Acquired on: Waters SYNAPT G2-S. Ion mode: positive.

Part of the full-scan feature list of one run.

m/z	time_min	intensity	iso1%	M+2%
345.188	10.52	3.4e2	-	-
771.608	10.52	2.7e2	-	-
666.819	10.60	7.2e2	-	-
193.131	10.60	5.9e2	-	-
385.290	10.60	5.6e2	-	-
229.068	10.60	4.5e2	-	-
279.191	10.60	4.4e2	-	-
250.868	10.60	4.3e2	-	-
178.134	10.60	3.7e2	-	-
161.107	10.60	3.3e2	-	-
556.857	10.60	2.9e2	-	-
514.871	10.66	1.0e3	-	-
149.023	10.66	7.5e2	-	-
495.308	10.66	5.9e2	-	-
220.112	10.66	5.9e2	-	-
760.217	10.66	4.6e2	-	-
572.830	10.66	4.4e2	-	-
279.156	10.66	4.3e2	-	-
204.125	10.66	2.7e2	-	-
124.075	10.66	2.7e2	-	-
409.269	10.74	1.3e3	-	-
230.247	10.74	1.2e3	-	-
779.147	10.74	7.4e2	73	-
598.836	10.74	6.8e2	-	-
634.875	10.74	5.4e2	-	-
397.328	10.74	5.4e2	-	-
485.380	10.74	3.4e2	-	-
192.113	10.74	2.9e2	-	-
180.080	10.74	2.4e2	-	-
421.145	10.80	4.7e2	-	-
329.228	10.80	4.7e2	-	-
691.486	10.80	3.9e2	-	-
338.106	10.80	3.7e2	-	-
235.130	10.80	3.1e2	-	-
240.003	10.80	2.9e2	-	-
207.125	10.80	2.7e2	-	-
171.099	10.88	1.4e3	-	-
125.091	10.88	9.1e2	-	-
650.840	10.88	7.5e2	-	-
550.625	10.88	7.4e2	-	-
758.217	10.88	6.3e2	-	-
333.151	10.88	5.4e2	-	-
189.051	10.88	4.8e2	-	-
520.819	10.88	3.7e2	-	-
181.095	10.88	3.5e2	-	-
347.126	10.88	3.5e2	-	-
587.250	10.88	2.8e2	-	-
113.964	10.88	2.4e2	-	-
133.086	10.88	2.3e2	-	-
718.835	10.93	8.3e2	-	-
656.790	10.93	4.2e2	-	-
227.126	10.93	3.9e2	-	-
187.144	10.93	3.6e2	-	-
802.804	10.93	3.3e2	-	-
540.794	10.93	3.0e2	-	-
537.349	10.93	2.9e2	-	-
261.144	10.93	2.8e2	-	-
556.768	10.93	2.4e2	-	-
313.161	10.99	6.4e2	-	-
155.154	10.99	4.0e2	-	-
429.316	10.99	2.9e2	-	-
199.095	10.99	2.9e2	-	-
494.809	10.99	2.6e2	-	-
151.097	10.99	2.5e2	-	-
138.102	11.07	1.2e3	-	-
766.753	11.07	3.4e2	-	-
354.893	11.07	2.4e2	-	-
367.151	11.13	1.3e3	-	-
384.844	11.13	5.6e2	-	-
817.667	11.13	3.2e2	-	-
317.136	11.13	3.1e2	-	-
152.107	11.13	2.3e2	-	-
383.124	11.21	9.1e2	-	-
333.093	11.21	6.8e2	-	-
285.131	11.21	5.9e2	-	-
787.582	11.21	5.7e2	-	-
750.779	11.21	5.2e2	-	-
329.190	11.21	4.3e2	-	-
164.106	11.21	3.8e2	-	-
259.079	11.21	3.5e2	-	-
173.107	11.21	3.0e2	-	-
122.071	11.21	2.9e2	-	-
631.109	11.21	2.7e2	-	-
402.359	11.21	2.7e2	-	-
468.805	11.21	2.2e2	-	-
228.268	11.21	2.2e2	-	-
273.094	11.27	1.8e3	-	-
464.859	11.27	3.0e2	-	-
259.913	11.27	2.6e2	-	-
231.149	11.27	2.6e2	-	-
108.949	11.27	2.4e2	-	-
299.183	11.27	2.2e2	-	-
279.092	11.34	1.7e3	-	-
331.208	11.34	8.7e2	-	-
274.170	11.34	6.3e2	-	-
844.777	11.34	4.3e2	-	-
188.117	11.34	3.8e2	-	-
347.130	11.34	3.8e2	-	-
792.764	11.34	3.7e2	-	-
750.787	11.34	3.4e2	-	-
672.767	11.34	3.4e2	-	-
789.630	11.34	3.3e2	-	-
401.139	11.34	2.8e2	-	-
128.954	11.34	2.8e2	-	-
421.235	11.34	2.4e2	-	-
820.771	11.34	2.2e2	-	-
126.067	11.34	2.2e2	-	-
611.420	11.40	1.4e3	-	-
174.127	11.40	1.2e3	-	-
277.104	11.40	4.0e2	-	-
133.076	11.40	3.7e2	-	-
178.097	11.40	3.5e2	-	-
391.156	11.40	2.4e2	-	-
172.151	11.40	2.1e2	-	-
299.109	11.40	2.1e2	-	-
123.092	11.46	1.7e3	-	-
194.119	11.46	5.7e2	-	-
177.113	11.46	5.6e2	-	-
108.081	11.46	5.5e2	-	-
373.219	11.46	4.7e2	-	-
174.103	11.46	3.9e2	-	-
232.170	11.46	3.1e2	-	-
175.098	11.46	2.9e2	-	-
122.096	11.54	1.7e3	-	-
271.187	11.54	1.1e3	-	-
650.840	11.54	8.1e2	-	-
287.145	11.54	4.8e2	-	-
147.092	11.54	4.7e2	-	-
167.079	11.54	4.5e2	-	-
165.139	11.54	3.8e2	-	-
402.354	11.54	2.9e2	-	-
207.096	11.54	2.8e2	-	-
430.381	11.54	2.4e2	-	-
441.107	11.54	2.2e2	-	-
213.146	11.60	1.1e3	-	-
255.120	11.60	6.4e2	-	-
818.767	11.60	5.3e2	-	-
318.121	11.60	4.6e2	-	-
572.835	11.60	4.3e2	-	-
178.134	11.60	4.3e2	-	-
385.292	11.60	4.2e2	-	-
153.113	11.60	4.2e2	-	-
471.282	11.60	3.5e2	-	-
658.786	11.60	3.4e2	-	-
565.236	11.60	2.9e2	-	-
398.241	11.60	2.8e2	-	-
175.085	11.60	2.7e2	-	-
308.206	11.60	2.7e2	-	-
556.856	11.60	2.5e2	-	-
389.093	11.60	2.3e2	-	-
373.120	11.67	9.9e2	-	-
176.118	11.67	6.2e2	-	-
167.117	11.67	4.3e2	-	-
289.067	11.67	3.9e2	-	-
448.884	11.67	3.7e2	-	-
120.081	11.67	3.6e2	-	-
425.132	11.67	3.4e2	-	-
776.786	11.67	3.0e2	-	-
235.131	11.67	2.6e2	-	-
665.297	11.67	2.1e2	-	-
241.103	11.67	1.8e2	-	-
640.441	11.73	1.3e3	77	-
357.146	11.73	1.2e3	39	-
637.962	11.73	5.9e2	-	-
362.149	11.73	4.8e2	-	-
303.104	11.73	4.8e2	-	-
153.102	11.73	4.3e2	-	-
488.870	11.73	3.9e2	-	-
250.177	11.73	3.9e2	-	-
118.065	11.73	3.7e2	-	-
336.128	11.73	2.9e2	-	-
154.098	11.73	2.7e2	-	-
395.239	11.73	2.6e2	-	-
437.204	11.73	2.5e2	-	-
803.645	11.73	2.4e2	-	-
381.109	11.81	7.5e2	-	-
259.115	11.81	4.7e2	-	-
175.123	11.81	4.1e2	-	-
464.858	11.81	3.5e2	-	-
429.318	11.81	3.2e2	-	-
329.157	11.81	3.1e2	-	-
227.955	11.81	2.6e2	-	-
377.178	11.81	2.2e2	-	-
339.156	11.81	2.1e2	-	-
218.108	11.87	8.1e2	-	-
234.893	11.87	5.7e2	-	-
550.631	11.87	4.7e2	-	-
355.151	11.87	4.0e2	-	-
231.144	11.87	3.6e2	-	-
402.359	11.87	3.4e2	-	-
283.222	11.87	3.1e2	-	-
356.190	11.87	2.8e2	-	-
396.871	11.87	2.7e2	-	-
127.086	11.87	2.7e2	-	-
457.347	11.87	2.7e2	-	-
271.115	11.87	2.4e2	-	-
273.128	11.87	2.3e2	-	-
208.143	11.87	1.8e2	-	-
469.326	11.93	5.8e2	-	-
280.095	11.93	5.4e2	-	-
227.125	11.93	5.0e2	-	-
260.897	11.93	4.6e2	-	-
179.117	11.93	3.5e2	-	-
178.159	11.93	3.4e2	-	-
182.190	11.93	3.2e2	-	-
292.073	11.93	3.2e2	-	-
166.134	11.93	3.1e2	-	-
705.525	11.93	2.8e2	-	-
312.361	11.93	2.2e2	-	-
599.853	11.93	2.0e2	-	-
759.214	11.93	1.9e2	-	-
243.120	12.00	1.2e3	-	-
485.300	12.00	6.4e2	-	-
163.123	12.00	4.1e2	-	-
241.177	12.00	3.3e2	-	-
174.090	12.00	2.3e2	-	-
201.073	12.06	1.3e3	-	-
245.099	12.06	1.3e3	-	-
125.071	12.06	7.5e2	-	-
304.300	12.06	6.9e2	-	-
301.141	12.06	6.1e2	-	-
168.112	12.06	3.2e2	-	-
100.076	12.06	3.1e2	-	-
313.213	12.06	2.7e2	-	-
207.123	12.06	2.1e2	-	-
802.788	12.14	5.0e2	-	-
786.817	12.14	4.5e2	-	-
190.134	12.14	4.0e2	-	-
449.200	12.14	3.5e2	-	-
504.849	12.14	3.4e2	-	-
447.899	12.14	2.3e2	-	-
836.743	12.14	2.2e2	-	-
174.082	12.20	8.1e2	-	-
270.976	12.20	5.1e2	-	-
180.113	12.20	4.6e2	-	-
229.104	12.20	4.2e2	-	-
114.091	12.20	4.0e2	-	-
465.170	12.20	3.8e2	-	-
221.163	12.20	3.6e2	-	-
272.154	12.20	3.2e2	-	-
194.128	12.20	3.1e2	-	-
162.128	12.20	2.5e2	-	-
817.661	12.28	4.0e2	-	-
834.745	12.28	4.0e2	-	-
166.108	12.28	3.7e2	-	-
430.244	12.28	3.0e2	-	-
124.076	12.28	2.9e2	-	-
106.065	12.28	2.6e2	-	-
172.097	12.28	2.4e2	-	-
221.077	12.28	2.0e2	-	-
343.171	12.33	4.8e2	-	-
376.215	12.33	4.1e2	-	-
184.112	12.33	3.8e2	-	-
639.206	12.33	3.6e2	-	-
155.154	12.33	3.6e2	-	-
165.048	12.33	3.6e2	-	-
274.097	12.33	3.4e2	-	-
342.860	12.33	3.2e2	-	-
189.052	12.33	2.9e2	-	-
145.985	12.33	2.6e2	-	-
200.238	12.33	2.6e2	-	-
258.139	12.33	2.5e2	-	-
279.192	12.33	2.4e2	-	-
113.071	12.33	2.4e2	-	-
490.912	12.33	2.3e2	-	-
726.776	12.33	2.2e2	-	-
162.103	12.39	1.0e3	-	-
289.125	12.39	6.3e2	-	-
149.107	12.39	4.6e2	-	-
172.112	12.39	3.9e2	-	-
313.159	12.39	3.4e2	-	-
318.123	12.39	3.3e2	-	-
350.266	12.39	3.1e2	-	-
243.085	12.39	2.8e2	-	-
379.910	12.39	2.4e2	-	-
179.063	12.47	1.6e3	-	-
215.089	12.47	8.3e2	-	-
135.092	12.47	5.3e2	-	-
192.150	12.47	3.1e2	-	-
144.927	12.47	2.9e2	-	-
122.071	12.47	1.9e2	-	-
546.820	12.53	4.8e2	-	-
719.535	12.53	3.5e2	-	-
373.122	12.53	3.5e2	-	-
707.127	12.61	1.6e3	48	-
706.130	12.61	1.6e3	-	-
150.102	12.61	7.7e2	-	-
187.094	12.61	7.3e2	-	-
761.565	12.61	7.0e2	58	-
229.068	12.61	6.6e2	-	-
236.168	12.61	5.7e2	-	-
705.500	12.61	5.3e2	-	-
286.951	12.61	4.2e2	-	-
614.805	12.61	4.2e2	-	-
167.081	12.61	4.0e2	-	-
325.269	12.61	4.0e2	-	-
165.102	12.61	3.9e2	-	-
241.175	12.61	3.0e2	-	-
181.110	12.61	2.8e2	-	-
479.848	12.61	2.8e2	-	-
198.126	12.61	1.8e2	-	-
138.103	12.67	1.1e3	-	-
109.076	12.67	9.9e2	-	-
377.119	12.67	5.9e2	-	-
582.853	12.67	5.5e2	-	-
151.123	12.67	4.8e2	-	-
103.075	12.67	4.4e2	-	-
273.131	12.67	3.9e2	-	-
787.572	12.67	3.8e2	-	-
283.225	12.67	3.6e2	-	-
257.098	12.67	3.4e2	-	-
192.138	12.67	3.1e2	-	-
192.174	12.67	2.6e2	-	-
136.112	12.74	9.0e2	-	-
259.112	12.74	5.4e2	-	-
262.179	12.74	4.0e2	-	-
449.196	12.74	3.8e2	-	-
191.117	12.74	3.4e2	-	-
232.168	12.74	2.4e2	-	-
257.135	12.80	1.7e3	-	-
144.081	12.80	6.6e2	-	-
139.086	12.80	5.7e2	-	-
329.192	12.80	4.3e2	-	-
287.145	12.80	4.2e2	-	-
259.151	12.80	4.2e2	-	-
188.118	12.80	3.5e2	-	-
452.834	12.80	3.2e2	-	-
214.111	12.80	2.9e2	-	-
137.107	12.86	9.7e2	-	-
111.092	12.86	9.3e2	-	-
130.065	12.86	6.3e2	-	-
138.091	12.86	4.1e2	-	-
165.138	12.86	3.8e2	-	-
284.329	12.86	3.5e2	-	-
373.216	12.86	3.0e2	-	-
307.187	12.86	3.0e2	-	-
141.984	12.86	2.8e2	-	-
483.177	12.94	1.1e3	-	-
164.118	12.94	5.2e2	-	-
414.264	12.94	4.7e2	-	-
130.159	12.94	3.7e2	-	-
402.356	12.94	3.2e2	-	-
317.136	12.94	2.9e2	-	-
221.162	12.94	2.9e2	-	-
375.213	13.00	1.3e3	-	-
158.096	13.00	1.2e3	-	-
297.240	13.00	6.2e2	-	-
239.089	13.00	5.9e2	-	-
414.270	13.00	3.9e2	-	-
178.159	13.00	3.5e2	-	-
415.149	13.00	3.1e2	-	-
241.177	13.00	2.4e2	-	-
467.202	13.07	1.6e3	25	-
259.115	13.07	4.7e2	-	-
691.488	13.07	4.0e2	-	-
293.171	13.07	3.7e2	-	-
190.108	13.07	2.9e2	-	-
213.110	13.13	1.7e3	-	-
123.941	13.13	8.5e2	-	-
139.914	13.13	7.2e2	-	-
107.060	13.13	4.8e2	-	-
245.136	13.13	4.7e2	-	-
426.827	13.13	4.2e2	-	-
193.133	13.13	4.0e2	-	-
376.257	13.13	2.6e2	-	-
248.870	13.21	1.9e3	-	-
352.896	13.21	1.7e3	-	-
216.922	13.21	1.6e3	-	-
148.087	13.21	1.6e3	-	-
420.882	13.21	1.4e3	-	-
447.901	13.21	1.3e3	-	-
463.876	13.21	1.2e3	-	-
384.844	13.21	1.2e3	-	-
250.867	13.21	1.1e3	-	-
259.914	13.21	1.1e3	-	-
656.791	13.21	1.0e3	-	-
234.893	13.21	1.0e3	-	-
110.071	13.21	1.0e3	-	-
766.758	13.21	9.6e2	-	-
290.073	13.21	9.2e2	-	-
184.888	13.21	9.1e2	-	-
520.817	13.21	9.0e2	-	-
243.941	13.21	8.9e2	-	-
370.867	13.21	7.1e2	-	-
285.202	13.21	6.9e2	-	-
264.844	13.21	6.8e2	-	-
136.087	13.21	6.4e2	-	-
683.809	13.21	5.7e2	-	-
149.082	13.21	5.7e2	-	-
266.842	13.21	4.7e2	-	-
698.777	13.21	4.7e2	-	-
313.234	13.21	4.7e2	-	-
751.792	13.21	4.6e2	-	-
725.794	13.21	4.5e2	-	-
157.083	13.21	4.2e2	-	-
453.846	13.21	3.7e2	-	-
646.761	13.21	3.5e2	-	-
134.096	13.21	3.2e2	-	-
174.102	13.21	3.1e2	-	-
478.833	13.27	1.8e3	-	-
